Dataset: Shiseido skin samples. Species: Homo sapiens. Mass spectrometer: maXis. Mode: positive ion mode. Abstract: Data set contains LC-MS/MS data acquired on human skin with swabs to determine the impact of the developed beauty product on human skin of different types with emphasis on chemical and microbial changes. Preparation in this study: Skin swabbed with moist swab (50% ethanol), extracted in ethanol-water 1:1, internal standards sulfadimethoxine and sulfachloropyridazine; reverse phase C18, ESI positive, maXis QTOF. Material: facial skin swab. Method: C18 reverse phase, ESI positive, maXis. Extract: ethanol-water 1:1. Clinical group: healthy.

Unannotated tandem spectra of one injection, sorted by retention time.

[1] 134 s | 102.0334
79.0190=999
84.9560=225
88.0236=866
91.0187=210

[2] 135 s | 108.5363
87.0051=342
89.5048=368
89.9669=402
90.5277=192
98.5132=999
99.5318=348

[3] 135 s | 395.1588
99.0416=614
101.0583=171
118.0000=428
120.0778=678
145.0161=964
189.0378=457
219.0522=999
245.0693=100
263.0754=350
265.8901=250
269.2128=164
332.2297=200
333.9623=357
341.8707=129
347.0214=685
368.8736=614
377.3217=492
377.8713=500

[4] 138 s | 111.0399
74.9747=379
77.9998=855
87.0046=999
88.0151=431

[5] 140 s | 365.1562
87.0458=110
203.9468=96
222.9430=71
228.0838=67
268.0985=75
290.8936=63
293.0402=28
295.1929=68
323.0933=27
328.2674=37
329.8947=80
335.0926=52
345.2432=77
348.1607=45
362.9050=61
363.1614=542
363.2088=81
365.1583=999

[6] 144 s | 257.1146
97.0651=45
99.0771=49
123.1138=53
132.0482=85
136.1738=23
145.0509=64
160.0616=61
167.0659=212
175.0291=37
176.0675=74
182.0677=65
189.0781=62
204.0869=55
227.1289=10
234.9482=67
237.0945=44
239.1499=93
240.1512=36
245.0675=44
245.7960=13
249.0618=40
249.9331=48
250.2167=14
257.1135=999

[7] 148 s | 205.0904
95.0230=22
116.9666=28
117.0369=26
123.9643=16
126.0460=21
139.0498=16
145.0162=16
147.0019=20
148.0584=28
161.0669=175
163.0267=19
174.9848=17
177.0877=19
181.0179=18
181.0353=20
183.0760=320
184.0842=23
185.9717=14
188.9805=29
189.0459=79
189.1192=19
205.0902=999

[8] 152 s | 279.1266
167.0693=906
175.9729=410
182.0666=540
183.0721=471
184.9389=385
189.0796=813
204.0798=329
207.0536=987
214.9146=304
221.9196=949
226.0913=738
230.9232=99
232.0552=285
237.0643=999
238.0622=354
239.0026=447
240.9422=546
249.9373=496
251.0757=323
270.0491=459
275.0608=304
277.0934=515

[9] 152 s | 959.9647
332.9105=50
350.0779=75
351.3525=88
398.8696=81
482.9723=127
484.1977=97
507.5105=153
513.3132=56
559.7441=111
595.8879=75
657.9749=108
680.5115=28
729.7831=42
768.7650=58
769.9150=38
785.7721=135
830.8355=53
846.6387=78
898.5820=69
949.9894=113
956.5590=199
957.9869=218
959.9746=999

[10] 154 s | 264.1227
154.0581=22
161.0646=12
163.0210=9
167.0635=18
171.0336=7
175.0243=13
176.0644=9
189.0765=12
198.0826=20
207.0544=8
219.0530=19
220.0961=46
233.1005=12
242.1095=178
245.0620=8
251.0812=11
264.1222=999

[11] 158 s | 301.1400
102.0922=400
133.0928=579
176.0708=813
176.0933=406
187.0306=593
193.0318=620
205.0883=558
212.8958=565
221.2183=552
223.0392=689
226.0939=675
233.0726=530
248.1085=524
249.0728=489
267.0735=634
267.1279=710
282.1015=489
282.9106=200
283.1737=999

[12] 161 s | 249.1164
89.0602=8
99.9881=11
118.9993=9
145.0202=20
149.0370=18
161.0643=68
163.0278=9
175.0917=10
182.0726=20
183.0782=32
184.0865=14
187.0236=8
187.0595=11
189.0458=24
191.0766=14
205.0334=9
205.0938=32
206.1006=16
207.0571=29
214.9043=9
219.0524=9
226.0945=9
227.1037=127
231.0261=10
232.9298=8
233.0681=45
235.0781=9
249.1157=999

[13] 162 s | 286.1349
92.0512=38
107.0893=29
108.0461=65
132.0419=39
139.0567=33
152.0549=34
156.0123=385
157.0180=55
166.0594=31
167.0641=103
174.0673=62
176.0685=39
184.0716=25
189.0781=120
196.0858=55
198.0783=24
207.0534=52
233.1047=57
234.0810=30
237.0639=24
242.1090=80
251.0821=33
259.0438=24
259.0805=28
264.1254=72
277.0977=26
278.1492=26
286.1360=999

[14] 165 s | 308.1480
145.0505=8
160.0379=9
167.0643=21
174.0720=12
176.0703=28
189.0421=29
189.0782=11
194.1012=10
198.0840=14
199.0777=7
207.0540=20
219.0524=13
220.0935=44
226.0643=10
233.0712=27
233.1066=14
242.1085=32
251.0826=25
255.1212=25
263.0815=23
264.0838=17
264.1196=36
277.0981=12
281.1240=9
286.1359=139
287.1375=11
300.1677=20
308.1483=999

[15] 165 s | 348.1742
101.1100=99
185.1332=78
191.0634=99
202.1121=194
209.0327=101
235.0518=120
256.9771=111
287.0278=64
291.1407=98
295.1620=30
305.0005=106
305.0472=83
310.1851=84
312.0743=101
316.1343=127
329.1470=49
330.1194=100
332.0939=48
332.8537=64
335.3187=37
338.1698=81
346.1609=102
348.1776=999

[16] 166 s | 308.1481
145.0517=20
160.0453=20
161.0593=33
174.0688=21
176.0691=32
189.0818=47
196.0848=24
197.0710=19
205.1452=20
207.0527=25
209.0609=17
211.0909=73
219.0531=22
220.0948=21
223.1481=24
233.0669=27
233.1120=30
237.0659=18
251.0751=37
263.0748=21
264.1235=71
275.1414=16
277.1354=38
282.1184=18
283.1294=17
286.1332=187
305.1630=28
308.1479=999

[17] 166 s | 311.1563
113.1296=97
152.9680=58
184.1294=79
187.1329=16
189.0751=104
193.0332=83
209.1298=72
239.1518=70
253.1405=62
261.1557=56
261.9454=87
263.0802=49
266.9057=68
267.1590=38
270.9532=29
271.0744=80
272.8846=12
299.2533=35
309.1480=60
311.1599=999

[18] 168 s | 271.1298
142.0945=26
145.0240=15
159.0986=18
161.0637=27
183.0646=24
189.0446=49
207.0511=47
225.0547=15
227.1023=137
229.0306=24
233.0495=25
233.0692=39
234.9535=21
237.0323=31
243.0267=17
247.0861=27
249.0623=31
249.1212=115
251.0829=41
252.9568=45
254.0871=21
261.9181=24
271.1302=999

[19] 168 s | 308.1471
115.0834=91
145.0480=20
145.0829=75
161.0114=78
161.0634=124
167.0664=165
174.9012=117
181.0191=112
181.0517=23
189.0756=163
196.0870=129
209.0260=46
209.0656=60
211.0907=110
212.0673=36
247.1261=112
249.0549=93
250.1519=83
261.9120=83
278.1486=137
289.0976=72
306.1635=95
308.1488=999

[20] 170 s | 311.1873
86.1035=173
89.0601=999
107.0750=199
133.0856=635
134.0849=170
145.0875=325
151.0942=122
155.1768=160
177.1088=244
189.1115=457
197.1085=260
209.0670=136
221.1444=132
236.1493=134
239.1504=400
245.1515=179
246.1420=160
251.1508=357
258.1497=142
262.8680=181
265.1661=258
267.1363=205
276.8964=164
282.3530=136
283.1855=162
293.1521=187
294.9159=211
295.1714=221

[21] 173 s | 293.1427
157.0869=123
157.9612=19
177.1076=81
189.0411=253
189.0881=55
190.0495=52
201.0406=77
205.0901=78
206.9813=108
207.0539=54
207.0989=62
209.0832=102
217.1083=109
224.0321=57
225.0619=78
233.7646=19
234.0932=42
249.1160=130
254.0746=73
271.1350=202
275.0529=76
275.1557=59
277.1011=43
284.1853=76
293.1429=999

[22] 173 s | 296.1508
93.9036=27
102.0923=139
103.9638=124
119.0497=214
123.1187=143
134.0868=113
139.0469=127
176.0846=116
177.1208=115
183.9751=38
203.0630=164
203.1277=65
233.0713=125
246.1480=116
279.0362=86
294.1393=170
296.1489=999

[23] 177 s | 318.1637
89.0610=36
90.0651=24
193.0399=24
214.9610=22
219.0860=38
221.1100=39
222.1389=30
235.0744=25
237.0602=31
248.9433=17
249.0305=42
252.1585=8
255.2735=32
260.9132=47
263.1051=40
277.1058=36
294.8722=35
298.9438=38
301.0720=33
303.1432=27
308.9722=45
314.7586=23
316.1830=35
318.1644=999

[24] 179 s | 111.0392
81.5194=319
87.5084=369
90.5212=160
96.0097=110
97.0319=261
98.5126=999
99.5311=703
108.5357=270

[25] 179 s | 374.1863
89.0596=190
177.1086=66
181.0981=71
185.9050=82
190.0529=92
221.1405=117
227.1000=86
231.1241=81
233.0719=103
236.8806=69
241.1488=81
251.1026=72
263.0822=92
268.9766=66
295.1921=82
299.1317=106
311.1864=77
327.1376=89
330.1794=90
347.1481=78
355.1044=65
358.8426=135
358.8748=68
360.0842=116
361.1824=171
366.2072=92
367.2234=99
374.1868=999

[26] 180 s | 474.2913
87.0417=89
131.0671=130
158.0823=137
171.0302=81
177.1182=57
189.0463=148
193.1013=88
194.1101=104
209.0655=113
226.0897=75
239.1528=81
253.0377=155
274.8823=76
320.8453=83
343.7994=131
343.8771=84
352.9308=62
368.9437=85
392.8318=64
413.2440=89
422.8792=81
445.9240=112
448.2955=115
457.2608=279
458.2670=79
458.9344=126
466.3323=143
474.2926=999

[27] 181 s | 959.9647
155.8698=33
157.0817=165
228.1941=35
309.0114=178
413.9519=129
417.8257=90
424.4694=145
429.4346=149
433.9078=134
442.4922=149
454.9276=95
459.0584=99
480.4740=39
531.1865=33
639.8203=228
665.8205=145
677.9675=39
720.0134=64
842.6035=112
844.8036=88
856.5922=55
902.0201=143
923.0047=35
940.7077=50
940.9761=53
957.9650=99
958.0175=180
959.9672=999

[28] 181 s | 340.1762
89.0686=26
133.0863=82
177.1116=45
178.0584=20
197.0872=25
208.0733=22
231.2200=19
234.0695=19
234.8677=19
243.9338=18
255.8513=33
256.9408=29
270.8825=15
277.0903=23
293.1736=18
299.0045=19
303.1327=24
307.6765=18
316.9489=19
326.9456=27
337.6631=25
338.1081=14
340.1764=999

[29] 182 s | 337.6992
89.0607=999
133.0858=418
145.0189=203
146.0232=206
165.1642=170
166.1007=167
188.1006=515
198.1068=169
210.1145=194
217.1058=167
218.0975=181
232.1319=155
251.0040=135
251.8430=143
259.0883=157
264.8727=133
278.0962=213
284.1350=232
285.1465=143
293.1549=366
301.8709=155
303.1042=206
315.1473=424
315.1772=182
328.9337=172
329.1362=210
329.1873=360
329.6853=147

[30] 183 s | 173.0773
96.9978=75
132.0000=103
148.0202=90
150.0166=81
150.0516=86
153.9760=112
154.9839=90
156.9576=96
173.0772=999

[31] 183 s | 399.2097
89.0573=693
133.0850=544
149.0322=578
209.1167=659
236.8715=598
243.9138=958
263.0419=999
287.1445=516
291.8921=897
308.3355=136
308.9063=122
312.8931=163
312.9141=184
338.1135=584
343.0036=469
352.8693=564
353.1972=360
361.1937=469
373.9415=639
389.2159=537
396.6901=442

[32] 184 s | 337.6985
157.0825=902
158.9969=593
160.0039=463
181.0541=999
188.9698=625
251.0806=528
251.9500=715
252.1560=772
259.2065=585
276.8997=487
285.3556=845
290.0854=593
290.8946=837
295.1945=577
299.0519=552
310.9210=561
313.1033=690
313.1972=625
315.1659=625
321.1199=512

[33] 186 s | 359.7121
87.0442=361
89.0577=327
131.0665=291
133.0852=533
174.0744=324
174.1132=347
175.0891=423
187.0327=281
195.0977=371
232.9402=367
233.0684=463
240.1094=298
240.9606=387
245.0840=387
261.1336=337
263.0849=371
263.9037=291
271.9231=361
278.9294=308
295.1680=341
310.0884=311
314.0483=400
328.8787=298
331.2166=371
337.1726=999
337.6668=500
340.8709=443
351.2021=566

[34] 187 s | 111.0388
79.0200=816
88.0273=889
100.0150=999

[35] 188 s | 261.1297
90.9791=48
201.0428=52
219.0550=49
221.1541=56
225.0683=27
225.9349=16
230.0547=22
237.0611=107
243.2256=29
245.0655=45
261.1317=999

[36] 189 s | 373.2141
89.0610=444
90.0645=69
107.0723=107
107.1054=62
124.0825=67
131.0712=191
133.0855=999
134.0885=187
147.0662=78
151.0972=66
166.0892=224
175.1419=52
177.1115=366
210.1126=125
212.1728=63
221.1351=334
222.1372=114
239.1472=67
241.1347=78
281.0799=69
283.1758=304
286.8849=49
294.9447=55
296.8385=72
320.8887=57
349.1776=55
351.6932=53
373.2107=70

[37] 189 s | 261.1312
89.0582=17
117.0676=35
209.0672=34
217.0766=43
218.0917=82
221.9184=43
233.0739=33
235.0366=8
240.1178=26
243.0208=24
258.1251=8
261.1305=999

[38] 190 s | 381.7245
89.0600=393
121.0399=367
133.0860=427
151.0341=320
157.0411=320
191.0921=419
210.1119=371
219.0946=453
235.9084=576
249.1386=290
263.1059=239
276.1761=466
277.1027=307
283.1660=282
317.1195=265
318.8379=222
318.9776=231
342.8582=376
345.1524=295
346.2090=474
347.1499=248
356.9025=329
362.8950=342
363.3205=282
373.2205=999

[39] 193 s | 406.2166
89.0605=94
90.0647=39
133.0859=59
134.0890=15
144.0844=14
157.0819=14
166.0893=31
177.1119=48
188.1016=33
205.0896=14
210.1123=37
219.1212=13
221.1409=22
251.0775=15
271.1425=23
284.1819=27
303.0335=15
315.1792=14
328.2152=13
335.3585=13
395.2240=68
395.7295=41
396.2292=26
403.7033=44
403.7460=13
404.2055=59
404.2362=19
406.2163=999

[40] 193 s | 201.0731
156.1304=44
159.9676=54
176.9686=27
183.0272=81
183.1494=170
184.9613=29
201.0727=999

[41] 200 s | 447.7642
89.0629=488
103.0383=313
133.0875=829
155.0997=229
175.1030=241
177.1087=523
178.1226=234
192.9711=251
218.1100=253
239.1461=342
243.1478=194
253.9171=237
262.1236=194
262.1460=194
276.9752=194
291.1071=170
295.6859=215
305.1538=179
306.1666=244
330.0931=263
353.2191=163
376.8469=170
377.8386=146
404.7137=172
428.7892=272
432.9136=249
436.7794=222
439.2538=999

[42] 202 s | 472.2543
87.0461=33
89.0615=129
107.0819=26
133.0849=140
177.1096=118
178.1168=41
189.0428=33
207.0513=65
210.1154=52
221.1442=36
254.1431=67
283.1761=80
289.8931=46
298.1644=31
315.8736=28
322.1535=29
327.0785=28
337.1125=40
373.3121=25
383.1248=26
394.8951=32
443.3038=25
461.7626=59
462.7509=37
469.2409=89
469.7466=70
470.2750=50
472.2561=999

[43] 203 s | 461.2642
89.0606=761
89.0989=116
113.0591=124
133.0861=999
151.0952=97
166.0853=236
171.0627=102
177.1104=181
183.1032=126
204.1043=107
210.1212=149
219.1199=127
221.1231=130
231.1027=103
232.0899=97
248.9754=115
265.1591=162
278.1506=136
294.8223=109
369.3633=130
375.1971=127
388.9809=95
395.2205=130
397.2433=104
418.2600=96
435.2234=170
449.2968=97
458.4763=105

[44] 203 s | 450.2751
89.0602=732
133.0912=440
157.9681=49
177.1106=999
177.1346=334
216.0149=71
216.1400=364
219.1229=282
221.1378=740
239.1515=383
249.0141=330
251.0757=274
273.8844=327
283.1776=255
287.8464=368
302.1000=90
315.1552=165
328.8380=496
331.3076=71
338.8859=417
350.4307=68
374.8678=330
386.8634=192
412.8813=244
417.8270=440
419.8236=432
432.8656=338

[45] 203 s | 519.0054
218.0974=284
257.0417=159
268.8514=165
324.9321=215
355.1432=161
388.8761=184
410.1465=243
412.1494=190
444.9361=231
451.4863=165
451.9804=163
471.2964=212
472.1447=274
480.2615=184
480.5025=182
480.7304=157
480.9891=245
489.4849=168
498.4906=492
499.0002=174
502.7599=190
504.7670=184
507.4999=999
508.0038=417
510.0027=170
510.1482=300
516.4918=255
517.3028=276

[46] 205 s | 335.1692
172.0735=78
185.0770=62
189.0418=98
194.0299=57
251.0836=45
255.1752=49
258.8911=67
262.1265=102
263.1239=107
264.1511=138
275.0776=43
277.1067=62
295.1025=79
310.3850=107
317.0647=78
321.1140=100
333.0654=999
333.1588=90
335.1689=864

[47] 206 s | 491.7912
87.0423=43
89.0605=546
131.0695=69
133.0854=999
155.0984=54
175.0975=66
177.1118=262
178.1176=57
195.1181=45
221.1382=78
265.1689=72
283.1735=111

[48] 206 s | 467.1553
157.0802=74
211.0597=74
241.9942=52
255.8703=80
273.8800=79
287.0315=51
292.9192=75
299.9048=89
318.8531=61
333.0623=999
333.9961=78
334.0675=303
335.0685=204
351.1959=58
362.8906=58
368.8981=50
374.8248=82
376.8128=65
388.8900=71
402.8178=54
421.8966=52
422.9033=61
428.8677=75
434.4712=100
447.8631=73
457.8577=58
458.2648=87
464.8694=66

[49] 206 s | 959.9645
225.1275=237
245.1046=165
282.8279=174
333.0613=245
333.0807=247
484.3223=169
517.8751=212
537.3275=136
562.9252=207
564.7150=181
565.9606=106
595.0104=96
611.9293=190
629.6829=167
730.5423=89
731.9695=139
736.3200=141
797.9304=132
825.9684=120
836.9816=113
845.5070=284
855.6929=193
888.6210=113
941.4870=169
945.0280=136
947.3072=155
957.9828=200
959.9774=999

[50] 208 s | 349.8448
159.0578=785
178.1158=696
189.0430=600
196.0833=669
202.1106=669
206.8794=744
219.0497=482
222.9996=682
240.1460=234
246.1026=400
251.1197=606
255.1736=262
260.9140=716
272.8855=462
277.0961=999
278.9247=641
286.6825=255
307.8654=475
311.9441=682
312.9265=262
315.1734=400
315.8838=730
321.9881=792
331.2179=358
333.0949=448
333.1751=585
333.2885=358

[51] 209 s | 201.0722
111.1229=80
180.0688=101
181.9835=48
201.0726=999
